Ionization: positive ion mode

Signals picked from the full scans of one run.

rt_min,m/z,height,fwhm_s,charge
0.09,232.930,6.5e3,2,-
0.27,220.026,6.5e3,7,-
0.27,295.120,1.0e4,2,-
0.27,305.148,6.4e3,2,-
0.27,297.117,6.1e3,2,-
0.28,265.146,1.0e4,2,-
0.29,146.164,4.1e4,2,-
0.29,129.137,3.8e4,2,1
0.29,270.669,8.3e3,2,-
0.30,112.111,3.2e4,2,1
0.30,274.968,6.8e3,2,-
0.30,151.036,3.8e4,2,-
0.30,187.057,3.1e4,2,1
0.30,169.045,2.2e4,2,-
0.30,257.979,2.1e4,2,-
0.30,255.942,1.3e4,1,-
0.30,171.100,1.1e4,2,2
0.30,126.998,9.2e3,2,-
0.30,168.566,8.8e3,2,-
0.30,168.025,8.4e3,2,-
0.30,145.008,7.7e3,1,-
0.30,159.560,6.2e3,2,-
0.31,82.013,3.7e4,2,1
0.31,239.966,1.9e4,2,-
0.31,146.028,1.8e4,2,-
0.31,198.940,1.8e4,2,-
0.31,262.010,1.7e4,2,-
0.31,199.611,1.5e4,2,2
0.31,182.963,1.3e4,1,-
0.31,323.094,1.1e4,2,-
0.31,200.973,1.0e4,1,-
0.31,204.134,9.5e3,2,-
0.31,341.105,7.5e3,2,-
0.31,206.620,7.0e3,2,2
0.31,73.530,6.8e3,2,-
0.31,152.036,6.5e3,2,-
0.32,299.042,1.9e4,1,-
0.32,309.167,1.0e4,2,-
0.32,589.223,5.0e4,1,-
0.32,337.173,2.8e4,1,-
0.32,437.109,2.7e4,1,-
0.32,421.136,2.7e4,1,-
0.32,169.094,2.1e4,1,-
0.32,337.007,2.0e4,1,-
0.33,404.996,4.5e4,2,-
0.33,375.142,3.6e4,1,-
0.33,420.972,3.5e4,1,-
0.33,559.206,2.5e4,1,-
0.33,189.160,2.4e4,2,-
0.33,320.870,2.1e4,1,-
0.33,200.042,2.0e4,2,-
0.33,427.154,1.7e4,1,-
0.33,543.066,1.6e4,1,-
0.33,657.048,1.5e4,1,-
0.33,436.949,1.4e4,1,-
0.33,178.058,1.4e4,2,-
0.33,488.959,9.8e3,1,-
0.33,697.018,6.5e3,1,-
0.33,594.917,4.4e4,1,-
0.33,291.014,4.1e4,1,-
0.33,219.083,4.1e4,2,-
0.33,190.913,3.8e4,1,-
0.33,290.850,3.5e4,1,-
0.33,526.927,3.3e4,1,-
0.33,387.009,2.8e4,1,-
0.33,390.950,2.8e4,1,-
0.33,426.826,2.6e4,1,-
0.33,487.110,2.5e4,1,-
0.33,376.975,2.2e4,1,-
0.33,442.966,1.7e4,1,-
0.33,419.123,1.6e4,1,-
0.33,471.137,1.4e4,1,-
0.33,319.020,1.3e4,1,-
0.33,403.148,1.2e4,1,-
0.33,371.034,1.1e4,1,-
0.33,484.042,1.1e4,1,-
0.33,124.922,9.3e3,1,-
0.33,662.906,9.1e3,2,-
0.33,188.176,8.4e3,3,-
0.34,239.921,2.8e4,1,-
0.34,196.048,2.0e4,1,-
0.34,197.101,1.7e4,2,-
0.34,388.025,1.3e4,1,-
0.34,179.090,1.2e4,2,-
0.34,201.934,5.0e4,2,-
0.34,212.853,3.9e4,1,-
0.34,196.877,3.1e4,1,-
0.34,414.004,1.3e4,2,-
0.34,291.977,1.0e4,1,-
0.34,203.932,1.0e4,1,-
0.34,180.904,8.2e3,1,-
0.34,214.849,7.6e3,1,-
0.34,398.033,6.7e3,2,-
0.35,162.956,9.7e3,2,-
0.35,175.357,5.0e4,1,-
0.35,206.055,4.3e4,2,-
0.35,432.225,4.2e4,1,-
0.35,189.135,3.3e4,1,-
0.35,348.933,3.0e4,1,-
0.35,332.959,2.2e4,2,-
0.35,364.908,2.0e4,2,-
0.35,495.934,1.9e4,1,-
0.35,369.030,1.7e4,2,-
0.35,157.108,1.6e4,2,-
0.35,185.959,1.5e4,2,-
0.35,169.985,1.3e4,2,-
0.35,479.958,1.2e4,1,-
0.35,307.161,1.0e4,2,-
0.35,385.003,9.0e3,1,-
0.35,279.157,7.5e3,1,-
0.35,350.930,7.4e3,1,-
0.35,658.909,7.1e3,1,-
0.35,305.919,6.5e3,1,-
0.35,170.091,6.3e3,2,-
0.36,258.403,4.0e4,1,-
0.36,137.071,3.9e4,1,-
0.36,124.999,1.5e4,2,-
0.36,441.181,1.0e4,1,-
0.36,290.145,8.4e3,2,-
0.36,353.053,8.1e3,1,-
0.36,238.046,6.7e3,2,-
0.36,320.977,6.6e3,3,-
0.36,270.067,6.3e3,2,-
0.36,391.191,6.1e3,2,-
0.36,430.012,6.1e3,1,-
0.36,84.044,3.8e4,2,-
0.36,304.164,3.1e4,2,-
0.36,255.147,2.2e4,1,-
0.36,283.020,1.9e4,2,-
0.36,273.119,1.4e4,2,-
0.36,489.119,1.3e4,2,-
0.36,102.054,1.2e4,1,-
0.36,126.022,7.9e3,2,-
0.36,113.070,7.8e3,2,-
0.36,241.032,6.3e3,2,-
0.36,149.025,6.2e3,2,-
0.37,276.157,3.2e4,2,-
0.37,381.082,3.1e4,2,-
0.37,430.234,2.5e4,3,-
0.37,344.088,2.1e4,2,-
0.37,219.047,1.5e4,2,-
0.37,298.995,1.4e4,2,-
0.37,310.114,1.1e4,2,-
0.37,215.620,6.8e3,3,-
0.37,314.112,6.7e3,2,-
0.37,340.021,6.5e3,2,-
0.37,746.220,3.0e4,2,1
0.37,730.245,2.7e4,2,1
0.37,365.107,2.5e4,2,-
0.37,260.172,2.4e4,3,-
0.37,114.065,2.1e4,2,-
0.37,129.065,1.6e4,1,-
0.37,274.093,1.6e4,2,-
0.37,235.093,7.6e3,2,-
0.38,203.408,3.9e4,1,-
0.38,146.117,3.8e4,1,-
0.38,171.149,2.7e4,2,-
0.38,348.072,2.2e4,3,-
0.38,332.097,1.5e4,3,-
0.38,205.082,1.3e4,1,-
0.38,584.166,1.3e4,2,1
0.38,138.055,1.0e4,3,-
0.38,568.189,7.7e3,2,-
0.38,172.108,6.2e3,1,-
0.38,317.195,4.7e4,2,-
0.38,228.978,1.1e4,3,-
0.39,403.089,3.5e4,2,1
0.39,360.225,3.0e4,2,-
0.39,244.082,1.9e4,2,-
0.39,555.222,1.8e4,1,1
0.39,369.251,1.5e4,2,-
0.39,374.218,1.4e4,2,-
0.39,102.091,1.3e4,1,-
0.39,231.098,1.1e4,2,-
0.39,303.203,1.0e4,3,-
0.39,803.160,1.0e4,2,-
0.39,539.250,9.5e3,1,-
0.39,546.304,9.2e3,1,-
0.39,409.016,9.2e3,2,-
0.39,333.180,8.8e3,4,-
0.39,318.189,7.9e3,1,-
0.39,362.184,7.3e3,2,-
0.39,329.195,7.1e3,2,1
0.39,345.217,6.8e3,2,-
0.39,357.250,6.6e3,3,-
0.39,343.212,6.5e3,2,-
0.39,851.272,6.1e3,2,-
0.40,361.190,5.2e4,1,-
0.40,176.038,4.6e4,1,-
0.40,188.128,4.4e4,1,-
0.40,146.026,3.8e4,1,-
0.40,461.275,3.3e4,1,1
0.40,327.070,2.9e4,2,1
0.40,547.291,2.5e4,1,-
0.40,187.108,2.3e4,2,-
0.40,245.115,2.2e4,2,-
0.40,173.091,1.8e4,2,-
0.40,189.129,1.5e4,3,-
0.40,263.088,1.3e4,1,-
0.40,139.086,1.3e4,2,-
0.40,150.077,1.3e4,2,-
0.40,603.305,1.3e4,1,1
0.40,375.226,1.3e4,2,1
0.40,259.638,1.2e4,2,-
0.40,431.045,1.2e4,2,-
0.40,167.118,1.2e4,2,-
0.40,112.050,1.1e4,1,-
0.40,183.113,9.8e3,1,-
0.40,169.097,9.5e3,2,-
0.40,246.183,9.5e3,3,-
0.40,153.102,9.4e3,1,-
0.40,353.097,9.4e3,2,2
0.40,362.016,8.3e3,2,-
0.40,431.239,8.1e3,3,-
0.40,326.184,7.6e3,1,-
0.40,324.057,7.5e3,2,-
0.40,319.142,7.5e3,2,-
0.40,100.020,7.0e3,2,-
0.40,136.061,7.0e3,2,-
0.40,397.221,6.9e3,1,-
0.40,331.212,6.8e3,2,-
0.40,432.237,6.4e3,1,-
0.40,346.042,6.3e3,2,-
0.40,338.184,6.1e3,2,-
0.40,405.204,6.1e3,3,-
0.40,216.032,1.3e4,2,-
0.40,172.132,9.6e3,1,-
0.40,166.085,6.9e3,2,-
0.40,218.058,6.7e3,2,-
0.41,204.380,2.7e4,2,-
0.41,145.048,1.8e4,1,-
0.42,175.255,1.6e4,3,-
0.42,254.011,6.9e3,3,-
0.43,316.995,8.6e3,10,-
0.43,161.981,6.9e3,9,-
0.43,193.930,6.2e3,9,-
0.44,147.113,9.6e3,9,-
0.44,204.997,8.1e3,8,-
0.45,136.931,2.1e4,9,-
0.47,270.952,1.4e4,3,-
0.47,307.000,8.1e3,3,-
0.47,169.036,7.5e3,5,-
0.48,218.983,1.2e4,6,-
0.48,172.976,6.8e3,5,-
0.49,353.095,1.0e4,5,2
0.51,195.968,1.6e4,9,-
0.51,110.008,1.4e4,4,-
0.51,176.038,1.7e4,1,-
0.51,128.950,1.1e4,7,-
0.51,236.073,1.0e4,11,-
0.51,279.092,6.8e3,6,-
0.52,245.112,6.3e3,2,-
0.52,316.055,3.4e4,2,-
0.52,97.991,3.1e4,1,-
0.52,141.000,1.5e4,1,-
0.52,273.955,1.0e4,1,-
0.53,202.039,2.3e4,2,-
0.53,160.133,2.1e4,2,1
0.53,273.112,7.0e3,1,-
0.54,434.117,6.3e3,2,2
0.54,241.013,5.1e4,1,-
0.54,361.184,4.9e4,2,1
0.54,186.112,3.9e4,2,1
0.54,371.113,3.1e4,2,1
0.54,267.059,2.9e4,1,-
0.54,263.008,2.7e4,1,-
0.54,189.124,2.6e4,1,-
0.54,196.986,2.3e4,2,-
0.54,302.132,1.7e4,3,-
0.54,192.008,1.4e4,1,-
0.54,331.046,1.2e4,2,-
0.54,211.107,1.1e4,2,1
0.54,210.020,1.0e4,3,-
0.54,430.230,9.1e3,2,1
0.54,222.040,8.8e3,2,-
0.54,274.188,7.7e3,2,-
0.54,150.981,7.0e3,1,-
0.54,172.133,6.7e3,1,-
0.54,333.175,6.7e3,2,-
0.54,96.009,6.4e3,2,-
0.54,515.142,6.3e3,2,-
0.54,283.034,6.3e3,3,-
0.54,228.081,6.3e3,1,-
0.54,368.990,6.1e3,2,-
0.55,327.067,3.3e4,2,1
0.55,112.050,2.0e4,2,-
0.55,392.129,9.7e3,2,-
0.55,237.027,3.2e4,2,-
0.55,324.058,1.3e4,2,-
0.55,166.086,6.4e3,2,-
0.56,201.007,4.0e4,2,-
0.56,110.013,3.5e4,2,-
0.56,152.003,2.7e4,3,1
0.56,226.961,2.5e4,3,-
0.56,110.976,2.5e4,3,-
0.56,113.964,2.2e4,29,1
0.56,170.012,2.0e4,3,1
0.56,309.049,1.8e4,3,1
0.56,136.024,1.8e4,3,-
0.56,128.986,1.8e4,2,-
0.56,173.012,8.5e3,2,-
0.56,155.031,7.3e3,2,-
0.56,154.035,7.1e3,3,-
0.56,316.991,6.4e3,3,-
0.56,204.380,2.6e4,2,-
0.56,232.116,1.8e4,3,-
0.56,188.023,1.6e4,3,-
0.56,297.014,1.4e4,2,-
0.56,252.988,9.8e3,2,-
0.56,250.129,7.0e3,3,-
0.57,145.049,1.6e4,3,-
0.57,346.997,1.1e4,3,-
0.57,285.978,1.1e4,3,-
0.58,337.056,2.8e4,2,1
0.58,234.012,1.5e4,2,-
0.58,360.223,1.1e4,3,-
0.58,87.026,9.7e3,3,-
0.58,96.044,6.4e3,2,-
0.59,324.043,4.7e4,2,1
0.59,313.051,1.3e4,5,-
0.59,461.271,8.9e3,3,1
0.60,265.023,3.2e4,4,-
0.60,409.002,2.9e4,2,1
0.60,120.019,1.1e4,3,-
0.60,300.009,9.6e3,3,-
0.60,160.029,8.8e3,4,-
0.60,401.059,8.6e3,2,-
0.61,110.034,4.0e4,3,-
0.61,357.036,3.2e4,2,1
0.61,272.970,2.9e4,3,-
0.61,193.003,2.7e4,3,-
0.61,311.030,2.5e4,2,1
0.61,205.021,2.3e4,3,-
0.61,374.026,2.3e4,2,1
0.61,156.020,1.2e4,2,2
0.61,295.062,1.2e4,3,-
0.61,138.671,7.3e3,1,-
0.61,292.001,6.0e3,2,-
0.61,272.967,2.7e4,3,-
0.61,237.989,1.6e4,2,-
0.61,117.519,8.1e3,3,-
0.61,236.970,7.4e3,2,-
0.61,108.513,6.3e3,3,-
0.63,166.073,1.3e4,3,-
0.64,229.155,1.3e4,3,1
0.65,110.008,1.7e4,1,-
0.66,294.100,1.1e4,4,-
0.67,312.110,6.0e3,4,-
0.68,273.041,1.1e4,4,-
0.68,167.996,8.9e3,4,-
0.68,293.017,7.3e3,3,-
0.68,258.031,6.4e3,3,-
0.69,343.022,4.1e4,3,1
0.69,172.015,2.1e4,3,2
0.69,366.035,1.8e4,3,1
0.69,288.962,1.6e4,5,-
0.69,449.071,1.5e4,3,1
0.69,181.020,1.2e4,3,2
0.69,472.062,1.2e4,3,-
0.69,487.019,9.6e3,3,-
0.69,418.001,9.6e3,3,-
0.69,255.006,8.9e3,6,-
0.69,125.517,7.8e3,4,-
0.69,135.029,7.7e3,4,-
0.69,358.993,7.2e3,3,-
0.70,320.030,4.6e4,3,1
0.70,153.330,2.0e4,3,-
0.70,232.013,1.8e4,4,1
0.70,510.009,1.7e4,3,1
0.70,297.041,1.5e4,2,-
0.70,250.025,1.3e4,4,-
0.70,338.040,1.3e4,3,-
0.70,361.031,1.2e4,3,1
0.70,269.529,1.1e4,3,-
0.70,221.014,1.1e4,4,-
0.70,84.045,9.4e3,4,-
0.70,278.020,7.6e3,4,-
0.70,455.950,7.2e3,4,-
0.70,389.026,6.2e3,3,1
0.70,257.059,6.1e3,5,-
0.70,241.156,1.2e4,6,-
0.70,255.003,8.4e3,3,-
0.71,241.153,1.2e4,5,1
0.72,310.175,8.5e3,3,1
0.74,236.073,1.4e4,3,-
0.75,281.086,2.1e4,5,-
0.75,128.951,1.4e4,24,-
0.75,142.976,7.4e3,7,-
0.75,160.987,6.6e3,7,-
0.76,128.019,1.5e4,17,-
0.76,159.968,7.1e3,9,-
0.79,206.048,2.9e4,5,1
0.79,236.070,1.4e4,13,-
0.80,346.018,1.5e4,6,-
0.80,180.541,6.9e3,6,-
0.81,171.534,3.6e4,6,2
0.81,162.529,2.7e4,6,2
0.81,192.008,1.5e4,6,-
0.81,380.996,1.4e4,6,1
0.81,264.051,3.9e4,5,1
